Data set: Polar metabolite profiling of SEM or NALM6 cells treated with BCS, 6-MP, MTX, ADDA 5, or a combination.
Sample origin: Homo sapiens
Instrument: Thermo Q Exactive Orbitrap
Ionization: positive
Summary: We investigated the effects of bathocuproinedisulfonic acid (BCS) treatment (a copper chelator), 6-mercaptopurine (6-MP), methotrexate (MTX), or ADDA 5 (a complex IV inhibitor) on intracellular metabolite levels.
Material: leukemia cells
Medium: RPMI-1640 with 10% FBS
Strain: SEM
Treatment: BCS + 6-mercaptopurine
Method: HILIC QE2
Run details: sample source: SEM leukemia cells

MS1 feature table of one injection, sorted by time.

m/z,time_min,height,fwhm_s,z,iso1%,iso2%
90.055,2.88,3.9e5,25,-,-,-
111.075,2.88,2.6e5,63,-,-,-
295.057,2.88,2.3e5,25,-,-,-
212.165,2.88,1.8e5,10,-,-,-
198.185,2.88,1.7e5,30,-,-,-
322.103,2.88,1.4e5,7,-,-,-
287.124,2.88,1.4e5,15,-,-,-
128.071,2.88,1.3e5,15,-,-,-
794.604,2.90,1.6e6,7,1,45,-
119.082,2.90,1.6e6,12,-,-,-
768.551,2.90,1.6e6,7,1,40,21
784.582,2.90,1.5e6,6,1,36,-
768.587,2.90,1.5e6,6,1,49,27
417.020,2.90,1.5e6,12,1,23,-
351.082,2.90,1.4e6,10,1,17,-
746.568,2.90,1.4e6,9,1,51,21
99.079,2.90,1.2e6,9,-,-,-
752.556,2.90,1.1e6,6,-,-,-
82.053,2.90,1.0e6,15,-,-,-
718.573,2.90,1.0e6,7,1,42,-
124.064,2.90,1.0e6,13,-,-,-
836.614,2.90,1.0e6,7,1,52,-
269.099,2.90,9.0e5,24,-,-,-
706.537,2.90,8.8e5,6,1,30,-
396.085,2.90,8.5e5,15,-,-,-
554.107,2.90,8.3e5,10,-,-,-
84.509,2.90,8.1e5,4,-,-,-
774.597,2.90,7.5e5,7,1,48,-
184.073,2.90,6.9e5,13,-,-,-
834.599,2.90,6.6e5,7,1,44,-
814.630,2.90,6.5e5,6,1,43,-
337.102,2.90,6.4e5,7,-,-,-
431.036,2.90,6.1e5,7,-,-,-
766.572,2.90,6.1e5,7,-,-,-
420.331,2.90,6.1e5,12,-,-,-
225.087,2.90,5.6e5,15,-,-,-
744.552,2.90,5.6e5,7,-,-,-
332.331,2.90,5.5e5,12,-,-,-
772.582,2.90,5.5e5,9,-,-,-
838.627,2.90,5.4e5,7,-,-,-
813.683,2.90,5.3e5,9,-,-,-
772.618,2.90,5.0e5,4,-,-,-
724.526,2.90,4.9e5,7,-,-,-
250.118,2.90,4.9e5,22,-,-,-
744.589,2.90,4.8e5,10,-,-,-
296.131,2.90,4.7e5,12,-,-,-
792.588,2.90,4.7e5,6,-,-,-
283.092,2.90,4.7e5,18,-,-,-
774.634,2.90,4.6e5,9,-,-,-
355.063,2.90,4.6e5,15,-,-,-
720.587,2.90,4.3e5,25,-,-,-
730.536,2.90,4.3e5,4,-,-,-
718.537,2.90,4.1e5,7,-,-,-
806.567,2.90,3.8e5,6,-,-,-
84.620,2.90,3.6e5,4,-,-,-
299.087,2.90,3.5e5,12,-,-,-
663.453,2.90,3.4e5,10,-,-,-
324.064,2.90,3.3e5,22,-,-,-
355.005,2.90,3.2e5,15,-,-,-
459.067,2.90,3.1e5,10,-,-,-
524.098,2.90,3.1e5,21,-,-,-
196.060,2.90,3.0e5,12,-,-,-
86.073,2.90,3.0e5,16,-,-,-
796.582,2.90,3.0e5,7,-,-,-
269.077,2.90,3.0e5,27,-,-,-
190.061,2.90,3.0e5,10,-,-,-
460.203,2.90,2.9e5,12,-,-,-
268.129,2.90,2.9e5,19,-,-,-
285.094,2.90,2.8e5,18,-,-,-
278.074,2.90,2.7e5,9,-,-,-
347.080,2.90,2.5e5,15,-,-,-
266.113,2.90,2.4e5,12,-,-,-
233.092,2.90,2.4e5,18,-,-,-
298.096,2.90,2.3e5,13,-,-,-
780.588,2.90,2.1e5,9,-,-,-
152.034,2.90,1.7e5,43,-,-,-
191.112,2.90,1.4e5,19,-,-,-
115.087,2.93,1.5e6,15,-,-,-
100.087,2.93,1.3e6,13,-,-,-
220.072,2.93,3.5e5,15,-,-,-
253.104,2.93,3.0e5,21,-,-,-
105.045,2.93,2.3e5,9,-,-,-
108.068,2.93,2.2e5,27,-,-,-
130.159,2.93,1.8e5,24,-,-,-
137.090,2.93,1.7e5,16,-,-,-
70.065,2.93,1.6e5,18,-,-,-
176.082,2.93,1.4e5,15,-,-,-
107.060,2.95,1.5e6,13,-,-,-
96.056,2.95,6.7e5,15,-,-,-
72.068,2.95,6.5e5,15,-,-,-
99.068,2.95,6.0e5,13,-,-,-
98.068,2.95,3.9e5,9,-,-,-
100.039,2.95,3.2e5,22,-,-,-
98.068,2.95,2.5e5,9,-,-,-
139.074,2.98,1.6e6,10,-,-,-
98.048,2.98,7.8e5,4,-,-,-
212.095,3.00,1.6e6,62,-,-,-
227.066,3.00,1.5e6,24,-,-,-
271.092,3.00,7.4e5,19,-,-,-
200.055,3.00,4.5e5,15,-,-,-
341.043,3.00,4.0e5,24,-,-,-
278.113,3.00,4.0e5,15,-,-,-
523.079,3.00,3.3e5,36,-,-,-
323.033,3.00,3.2e5,12,-,-,-
129.075,3.00,2.9e5,13,-,-,-
341.117,3.00,2.2e5,10,-,-,-
399.250,3.00,2.1e5,10,-,-,-
432.086,3.00,1.8e5,9,-,-,-
163.112,3.00,1.4e5,16,-,-,-
80.021,3.02,2.9e5,16,-,-,-
157.035,3.02,2.8e5,7,-,-,-
120.048,3.05,3.3e5,12,-,-,-
160.108,3.05,1.9e5,49,-,-,-
240.080,3.05,1.7e5,16,-,-,-
107.060,3.07,1.6e6,9,-,-,-
180.113,3.07,3.3e5,40,-,-,-
88.022,3.07,2.0e5,89,-,-,-
207.088,3.07,1.8e5,21,-,-,-
274.141,3.07,1.5e5,12,-,-,-
124.083,3.10,1.7e6,49,-,-,-
213.160,3.10,2.4e5,127,-,-,-
200.093,3.12,1.9e5,64,-,-,-
91.050,3.12,1.7e5,13,-,-,-
212.103,3.12,1.5e5,40,-,-,-
141.066,3.15,7.6e5,57,-,-,-
126.094,3.15,5.8e5,96,-,-,-
149.095,3.15,4.2e5,30,-,-,-
82.048,3.15,3.2e5,50,-,-,-
86.073,3.15,2.9e5,9,-,-,-
180.077,3.15,2.4e5,43,-,-,-
257.113,3.15,2.2e5,43,-,-,-
124.072,3.15,2.1e5,27,-,-,-
221.103,3.15,1.8e5,35,-,-,-
162.103,3.15,1.8e5,29,-,-,-
251.125,3.17,2.1e5,12,-,-,-
245.151,3.17,1.8e5,15,-,-,-
225.098,3.17,1.7e5,13,-,-,-
110.060,3.17,1.4e5,31,-,-,-
224.151,3.17,1.3e5,10,-,-,-
73.076,3.22,9.6e5,16,-,-,-
102.066,3.22,7.6e5,12,-,-,-
74.096,3.22,7.5e5,10,-,-,-
89.071,3.22,6.5e5,18,-,-,-
116.082,3.22,5.4e5,35,-,-,-
131.082,3.22,4.7e5,18,-,-,-
86.060,3.22,4.7e5,29,-,-,-
124.095,3.22,4.3e5,18,-,-,-
100.051,3.22,4.2e5,15,-,-,-
130.061,3.22,3.1e5,40,-,-,-
113.107,3.22,2.5e5,12,-,-,-
146.092,3.22,2.5e5,24,-,-,-
199.083,3.22,2.2e5,54,-,-,-
118.061,3.22,1.9e5,18,-,-,-
139.106,3.22,1.6e5,13,-,-,-
160.072,3.22,1.5e5,16,-,-,-
218.140,3.22,1.4e5,13,-,-,-
114.055,3.25,4.2e5,25,-,-,-
159.076,3.25,4.0e5,24,-,-,-
145.097,3.25,3.9e5,16,-,-,-
132.066,3.25,3.3e5,24,-,-,-
104.071,3.25,3.1e5,28,-,-,-
196.108,3.25,3.0e5,22,-,-,-
101.107,3.25,2.8e5,25,-,-,-
133.061,3.25,2.3e5,21,-,-,-
100.076,3.25,2.0e5,43,-,-,-
226.130,3.25,1.9e5,18,-,-,-
224.103,3.25,1.8e5,28,-,-,-
157.097,3.25,1.7e5,22,-,-,-
132.077,3.25,1.6e5,38,-,-,-
192.087,3.27,1.6e6,13,-,-,-
100.112,3.27,6.1e5,10,-,-,-
171.113,3.27,6.0e5,70,-,-,-
126.055,3.27,5.3e5,16,-,-,-
170.118,3.27,4.0e5,22,-,-,-
137.090,3.27,2.3e5,37,-,-,-
147.076,3.27,2.3e5,10,-,-,-
341.117,3.27,2.1e5,19,-,-,-
216.087,3.27,2.1e5,25,-,-,-
184.084,3.27,2.0e5,18,-,-,-
172.060,3.27,1.9e5,10,-,-,-
380.167,3.27,1.7e5,63,-,-,-
267.097,3.27,1.7e5,6,-,-,-
130.159,3.27,1.6e5,42,-,-,-
774.598,3.30,1.9e5,38,-,-,-
135.081,3.32,2.1e5,44,-,-,-
140.071,3.32,1.9e5,10,-,-,-
162.090,3.32,1.9e5,34,-,-,-
71.060,3.32,1.7e5,16,-,-,-
157.170,3.32,1.7e5,41,-,-,-
95.024,3.32,1.3e5,15,-,-,-
127.039,3.34,1.5e6,19,-,-,-
340.113,3.34,1.1e6,16,-,-,-
98.074,3.34,4.1e5,28,-,-,-
547.059,3.34,3.6e5,31,-,-,-
266.113,3.34,2.4e5,31,-,-,-
706.537,3.34,1.9e5,22,-,-,-
795.607,3.34,1.9e5,10,-,-,-
303.071,3.34,1.8e5,12,-,-,-
102.091,3.34,1.5e5,21,-,-,-
84.509,3.34,1.5e5,12,-,-,-
